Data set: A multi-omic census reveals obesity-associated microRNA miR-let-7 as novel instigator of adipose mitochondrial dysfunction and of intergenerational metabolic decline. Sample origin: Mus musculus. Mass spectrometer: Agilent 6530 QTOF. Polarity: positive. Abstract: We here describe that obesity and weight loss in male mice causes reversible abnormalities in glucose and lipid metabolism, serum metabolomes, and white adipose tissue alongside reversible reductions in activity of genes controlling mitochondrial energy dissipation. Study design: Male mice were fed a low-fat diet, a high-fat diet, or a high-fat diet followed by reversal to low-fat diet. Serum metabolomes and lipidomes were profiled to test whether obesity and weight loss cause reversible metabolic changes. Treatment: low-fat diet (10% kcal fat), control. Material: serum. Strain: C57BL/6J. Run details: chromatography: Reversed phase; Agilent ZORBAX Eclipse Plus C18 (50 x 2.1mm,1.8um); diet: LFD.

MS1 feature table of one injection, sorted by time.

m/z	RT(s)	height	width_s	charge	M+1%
183.100	277	1.5e3	5	-	-
307.033	277	1.3e3	2	-	-
579.044	277	1.3e3	2	-	-
493.226	277	1.0e3	2	-	-
242.073	277	1.0e3	2	-	-
358.012	277	9.2e2	2	-	-
227.112	277	9.0e2	2	-	-
327.155	277	1.1e3	2	-	-
203.126	277	9.6e2	2	-	-
223.092	277	7.9e2	1	-	-
333.029	277	7.3e2	3	-	-
302.170	277	7.3e2	3	-	-
326.159	278	3.2e3	2	-	-
146.980	278	1.2e3	8	-	-
733.894	278	9.6e2	3	2	93
714.349	278	8.6e2	2	-	-
223.986	278	8.1e2	5	-	-
692.368	278	7.7e2	2	-	-
419.316	278	7.5e2	3	-	-
174.114	278	1.6e3	2	-	-
346.221	278	8.3e2	4	-	-
156.042	278	8.2e2	3	-	-
416.247	278	8.1e2	3	-	-
267.119	278	7.9e2	3	-	-
178.122	279	9.2e2	10	-	-
316.211	279	3.1e3	2	1	27
622.362	279	2.3e3	2	-	-
336.164	279	1.5e3	2	-	-
143.104	279	1.3e3	2	-	-
341.127	279	1.2e3	3	-	-
123.115	279	1.1e3	4	-	-
627.318	279	1.1e3	2	-	-
657.366	279	1.1e3	2	-	-
154.968	279	8.8e2	5	-	-
295.121	279	1.7e3	2	-	-
453.340	279	1.2e3	2	-	-
475.324	279	1.2e3	2	-	-
419.313	279	8.5e2	18	-	-
337.701	279	7.3e2	1	-	-
943.991	280	1.6e3	16	-	-
627.973	280	1.3e3	3	3	181
351.126	280	8.2e2	3	-	-
952.446	280	7.5e2	1	2	98
941.456	280	3.0e3	2	2	103
532.295	280	1.2e3	2	-	-
282.166	280	1.0e3	2	-	-
244.077	280	1.0e3	3	-	-
632.340	280	9.4e2	2	-	-
304.212	281	4.2e3	1	1	19
121.140	281	3.8e3	10	-	-
81.071	281	2.3e3	3	-	-
138.137	281	9.4e2	2	-	-
289.029	281	1.1e3	2	-	-
178.125	281	8.4e2	6	-	-
701.389	281	8.8e2	2	-	-
269.170	281	8.0e2	2	-	-
103.956	281	7.8e2	27	-	-
229.041	282	3.6e3	8	-	-
696.434	282	2.4e3	2	-	-
666.389	282	1.3e3	2	-	-
1045.534	282	1.2e3	1	-	-
102.127	282	9.0e2	9	-	-
284.150	282	8.9e2	3	-	-
389.176	282	8.7e2	2	-	-
100.156	282	8.3e2	4	-	-
169.086	282	2.0e3	2	-	-
207.061	282	1.3e3	3	-	-
209.082	282	1.3e3	2	-	-
146.980	282	1.3e3	9	-	-
359.715	282	1.0e3	2	-	-
245.022	282	9.3e2	2	-	-
328.231	282	8.6e2	2	-	-
196.090	282	7.6e2	2	-	-
352.168	282	2.7e3	2	-	-
614.344	282	1.5e3	2	-	-
128.107	283	2.7e3	2	-	-
156.102	283	2.1e3	2	-	-
196.096	283	9.3e2	2	-	-
199.133	283	9.0e2	2	-	-
207.058	283	1.6e3	3	-	-
86.097	283	1.1e3	3	-	-
849.376	283	7.7e2	2	-	-
947.563	283	2.8e3	2	1	42
109.101	283	2.2e3	6	-	-
216.125	283	1.8e3	2	-	-
239.126	283	1.0e3	3	-	-
238.107	283	9.7e2	3	-	-
439.108	283	9.3e2	1	-	-
370.735	283	7.7e2	2	-	-
800.845	284	2.3e3	3	2	89
252.122	284	2.1e3	2	-	-
127.111	284	2.0e3	5	-	-
417.131	284	1.5e3	2	-	-
740.464	284	1.4e3	2	1	39
230.141	284	1.2e3	3	-	-
710.414	284	7.7e2	2	-	-
800.852	284	2.0e3	3	2	103
190.032	284	9.1e2	9	-	-
381.727	284	7.4e2	2	-	-
324.995	284	1.7e3	3	-	-
